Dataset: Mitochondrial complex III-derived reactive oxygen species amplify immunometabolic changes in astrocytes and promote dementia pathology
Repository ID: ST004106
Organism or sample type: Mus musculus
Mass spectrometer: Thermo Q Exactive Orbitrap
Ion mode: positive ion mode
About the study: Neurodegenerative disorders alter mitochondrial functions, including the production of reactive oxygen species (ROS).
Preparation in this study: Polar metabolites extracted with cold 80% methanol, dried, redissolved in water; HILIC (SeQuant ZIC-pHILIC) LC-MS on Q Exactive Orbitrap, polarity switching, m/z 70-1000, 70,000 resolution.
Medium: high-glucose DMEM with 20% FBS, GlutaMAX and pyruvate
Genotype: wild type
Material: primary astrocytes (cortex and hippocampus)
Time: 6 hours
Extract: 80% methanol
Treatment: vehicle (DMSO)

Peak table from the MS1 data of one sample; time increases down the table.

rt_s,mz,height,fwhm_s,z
682,450.157,1.5e5,21,-
682,556.191,1.4e5,8,-
682,177.087,1.3e5,13,-
682,175.082,1.1e5,11,-
682,204.086,7.1e4,8,-
682,250.105,6.7e4,13,-
683,230.050,2.3e5,15,-
683,659.137,9.6e4,7,-
683,232.081,8.8e4,11,-
683,454.155,8.6e4,6,-
683,265.102,8.4e4,7,-
683,90.091,8.0e4,11,-
683,99.074,6.9e4,22,-
683,254.080,6.8e4,11,-
683,158.165,6.4e4,12,-
683,229.067,6.3e4,12,-
683,312.177,4.4e4,11,-
683,72.081,3.5e4,14,-
684,252.082,3.3e5,17,-
684,344.085,2.3e5,11,-
684,335.063,1.9e5,12,-
684,189.087,1.8e5,11,-
684,768.121,1.7e5,13,-
684,353.095,1.6e5,11,-
684,704.577,1.5e5,26,-
684,186.034,1.1e5,65,-
684,148.074,1.1e5,12,-
684,303.177,1.0e5,9,-
684,142.035,9.1e4,47,-
684,428.037,8.2e4,11,-
684,130.043,8.0e4,13,-
684,353.107,7.7e4,7,-
684,500.148,7.6e4,7,-
684,475.151,7.4e4,6,-
684,139.086,5.3e4,36,-
684,229.227,5.2e4,7,-
684,260.074,4.7e4,11,-
684,186.052,4.7e4,8,-
686,148.080,2.6e5,6,-
686,148.070,2.1e5,13,-
